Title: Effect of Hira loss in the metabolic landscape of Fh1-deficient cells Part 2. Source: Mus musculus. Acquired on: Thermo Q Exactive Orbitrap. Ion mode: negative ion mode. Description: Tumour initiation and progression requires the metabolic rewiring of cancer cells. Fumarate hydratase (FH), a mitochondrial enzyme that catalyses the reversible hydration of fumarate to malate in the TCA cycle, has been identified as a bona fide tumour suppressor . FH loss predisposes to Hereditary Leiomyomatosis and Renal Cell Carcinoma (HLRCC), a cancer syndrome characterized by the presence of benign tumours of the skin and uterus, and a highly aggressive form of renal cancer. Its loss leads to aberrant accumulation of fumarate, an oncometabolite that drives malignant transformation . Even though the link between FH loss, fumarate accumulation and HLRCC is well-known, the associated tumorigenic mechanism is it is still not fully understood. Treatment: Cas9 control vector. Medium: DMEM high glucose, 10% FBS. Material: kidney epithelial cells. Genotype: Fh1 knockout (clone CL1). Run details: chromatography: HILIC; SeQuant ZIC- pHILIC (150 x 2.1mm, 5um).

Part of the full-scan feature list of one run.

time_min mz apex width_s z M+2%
13.74 91.022 3.2e6 15 - -
13.76 482.962 1.0e7 16 1 3
13.76 442.017 1.4e6 18 1 3
13.87 101.061 8.2e6 6 - -
13.87 89.024 1.3e6 15 - -
14.00 101.061 8.1e6 15 - -
14.00 171.139 1.9e6 53 - -
14.10 481.978 1.5e6 24 - -
14.14 191.020 1.7e7 30 1 2
14.16 422.088 1.7e7 9 1 3
14.16 91.022 3.2e6 6 - -
14.18 129.092 1.3e6 11 - -
14.18 89.024 1.3e6 16 - -
14.27 96.970 6.1e6 44 - -
14.29 91.022 3.3e6 9 - -
14.39 579.027 2.2e7 10 1 5
14.39 101.061 8.3e6 11 - -
14.39 143.108 2.9e6 157 - -
14.46 129.092 1.3e6 24 - -
14.48 237.008 1.3e6 9 1 4
14.54 338.989 2.0e6 58 1 3
14.60 101.061 7.8e6 8 - -
14.69 453.067 1.3e6 9 1 4
14.73 521.984 1.3e6 36 - -
14.79 196.895 3.0e6 56 - -
14.79 116.929 1.6e6 9 - -
14.84 91.022 3.2e6 24 - -
14.92 96.970 4.5e6 44 - -
15.01 101.061 7.8e6 19 - -
15.01 116.929 1.3e6 16 - -
15.18 129.092 1.3e6 11 - -
15.26 145.098 4.6e6 10 1 -
15.34 101.061 7.7e6 18 - -
15.47 101.061 7.8e6 15 - -
15.47 121.030 1.3e6 222 - -
15.51 129.092 1.2e6 11 - -
15.64 91.022 3.2e6 63 - -
15.66 173.104 8.6e6 13 1 -
15.72 171.139 1.9e6 37 - -
15.76 101.061 7.7e6 18 - -
15.98 101.061 7.8e6 5 - -
16.00 91.022 3.1e6 6 - -
16.10 101.061 7.6e6 15 - -
16.10 129.092 1.2e6 6 - -
16.21 129.092 1.2e6 9 - -
16.25 96.970 2.9e6 77 - -
16.36 101.061 7.7e6 10 - -
16.53 91.022 3.0e6 24 - -
16.55 129.092 1.3e6 17 - -
16.61 129.092 1.2e6 8 - -
16.66 101.061 7.4e6 5 - -
16.87 143.108 2.6e6 121 - -
16.87 129.092 1.3e6 29 - -
17.00 91.022 3.1e6 44 1 -
17.02 171.139 1.8e6 86 - -
17.21 101.061 7.6e6 13 1 -
17.27 129.092 1.2e6 18 - -
17.42 116.929 2.2e6 5 - -
17.47 91.022 3.0e6 5 - -
17.66 100.986 5.4e6 4 - -
17.68 101.061 7.6e6 16 - -
17.70 80.012 2.5e6 4 - -
17.82 80.012 9.0e6 10 1 -
17.82 140.978 7.8e6 9 - -
17.82 164.964 1.5e6 20 - -
17.82 150.962 1.4e6 21 - -
17.87 268.925 3.0e7 17 - -
17.87 590.816 2.7e6 15 1 -
17.87 124.002 2.5e6 21 - -
17.87 389.878 2.3e6 14 - -
17.87 402.884 1.9e6 15 - -
17.87 296.908 1.6e6 17 - -
17.87 408.884 1.4e6 11 - -
17.87 246.943 1.4e6 20 - -
17.87 897.705 1.3e6 10 - -
17.89 162.960 1.5e8 20 1 -
17.89 294.904 1.1e8 17 - -
17.89 188.939 8.9e7 20 1 1
17.89 100.986 7.5e7 19 1 1
17.89 166.957 5.7e7 21 1 1
17.89 122.968 5.1e7 21 1 1
17.89 506.833 3.4e7 15 1 3
17.89 184.968 2.7e7 21 1 -
17.89 144.975 2.7e7 17 1 2
17.89 824.727 2.2e7 14 1 5
17.89 206.950 1.8e7 20 1 -
17.89 272.922 1.7e7 17 - -
17.89 484.851 1.1e7 16 1 3
17.89 80.012 9.2e6 10 1 -
17.89 559.815 8.5e6 14 1 -
17.89 665.780 7.9e6 11 1 -
17.89 685.775 5.3e6 12 1 -
17.89 632.792 5.1e6 14 1 -
17.89 771.744 4.1e6 11 1 -
17.89 314.900 3.9e6 15 - -
17.89 348.388 3.7e6 15 2 -
17.89 356.905 3.6e6 17 1 -
17.89 376.907 3.5e6 16 - -
17.89 145.984 3.5e6 21 - -
17.89 453.851 3.1e6 14 - -
17.89 296.920 2.3e6 17 - -
17.89 844.724 2.2e6 12 - -
17.89 601.807 2.1e6 12 - -
17.89 526.827 2.0e6 14 - -
17.89 758.753 1.7e6 14 - -
17.89 877.710 1.7e6 10 1 -
17.89 707.771 1.5e6 12 - -
17.91 228.932 1.7e8 20 1 1
17.91 400.868 1.4e8 16 1 2
17.91 334.897 1.2e8 17 1 2
17.91 440.861 4.4e7 16 1 3
17.91 347.886 3.9e7 15 1 -
17.91 612.797 3.7e7 14 1 3
17.91 367.882 3.6e7 15 1 -
17.91 312.915 1.7e7 17 1 2
17.91 546.825 1.5e7 15 1 4
17.91 718.762 1.1e7 14 - -
17.91 140.978 9.8e6 21 - -
17.91 378.886 5.3e6 17 1 -
17.91 579.810 4.6e6 12 1 -
17.91 738.758 4.3e6 12 1 -
17.91 652.790 4.2e6 14 1 79
17.91 310.935 4.0e6 17 - -
17.91 401.370 3.8e6 14 - -
17.91 96.988 3.6e6 20 - -
17.91 791.740 3.3e6 11 1 -
17.91 368.384 3.1e6 15 2 -
17.91 343.897 2.9e6 15 - -
17.91 416.900 2.9e6 16 - -
17.91 190.955 2.7e6 20 - -
17.91 362.892 2.1e6 17 - -
17.91 802.744 2.0e6 12 - -
17.91 560.317 1.4e6 12 - -
17.91 613.299 1.4e6 14 - -
17.91 666.281 1.3e6 12 2 -
17.91 749.762 1.3e6 11 - -
17.93 171.960 5.1e6 16 - -
17.93 270.943 4.3e6 17 - -
17.93 277.925 4.1e6 16 - -
17.93 202.953 3.8e6 19 - -
17.93 256.927 3.1e6 19 - -
17.93 482.871 1.7e6 14 - -
17.93 696.780 1.6e6 12 - -
17.93 760.754 1.2e6 11 - -
17.95 204.971 3.7e6 20 - -
17.95 295.907 3.6e6 17 - -
17.97 164.978 1.7e6 20 - -
18.05 408.856 3.1e6 6 1 -
18.05 355.873 2.9e6 8 - -
18.05 628.772 2.8e6 6 - -
18.05 375.870 2.2e6 8 - -
18.05 840.701 1.3e6 5 - -
18.05 734.736 1.3e6 5 - -
18.07 100.986 5.9e7 9 - -
18.07 416.843 1.3e7 6 1 6
18.07 456.835 5.2e6 6 1 6
18.07 522.807 3.7e6 6 1 -
18.07 500.825 2.1e6 8 - -
18.07 562.799 2.0e6 6 - -
18.09 244.906 2.7e7 9 1 6
18.09 310.878 1.9e7 8 1 7
18.09 350.871 1.3e7 6 1 8
18.09 472.809 2.2e6 6 - -
18.09 538.781 2.1e6 6 - -
18.09 516.798 1.4e6 6 - -
18.09 578.773 1.2e6 5 - -
18.09 644.745 1.2e6 5 - -
18.12 204.913 3.4e7 10 1 7
18.12 178.934 1.3e7 9 1 7
18.12 366.844 7.0e6 6 1 11
18.12 432.816 6.8e6 6 1 13
18.12 288.896 3.4e6 9 - -
18.12 554.755 1.7e6 6 - -
18.12 118.958 1.6e6 5 - -
18.14 182.931 1.8e7 13 1 6
18.14 326.852 1.2e7 9 1 13
18.14 138.942 1.1e7 13 1 6
18.14 448.790 4.5e6 8 1 20
18.14 200.942 4.2e6 14 1 7
18.14 532.773 1.4e6 6 - -
18.14 488.783 1.4e6 8 - -
18.14 570.729 1.2e6 6 - -
18.14 388.853 1.2e6 9 - -
18.16 260.880 1.7e7 10 1 13
18.16 382.819 4.2e6 8 1 20
18.16 304.870 3.7e6 10 1 14
18.18 220.887 2.9e7 13 1 15
18.18 342.826 7.3e6 9 1 22
18.18 464.764 2.6e6 9 1 34
18.18 398.792 2.3e6 9 - -
18.18 404.826 1.7e6 9 - -
18.18 87.045 1.5e6 15 - -
18.18 442.782 1.4e6 10 - -
18.20 116.960 3.1e7 15 1 8
18.20 160.949 1.7e7 15 1 8
18.20 139.976 1.3e7 15 - -
18.20 276.854 8.0e6 10 1 23
18.20 95.986 7.7e6 15 - -
18.20 320.844 4.6e6 10 1 23
18.20 358.800 3.6e6 9 - -
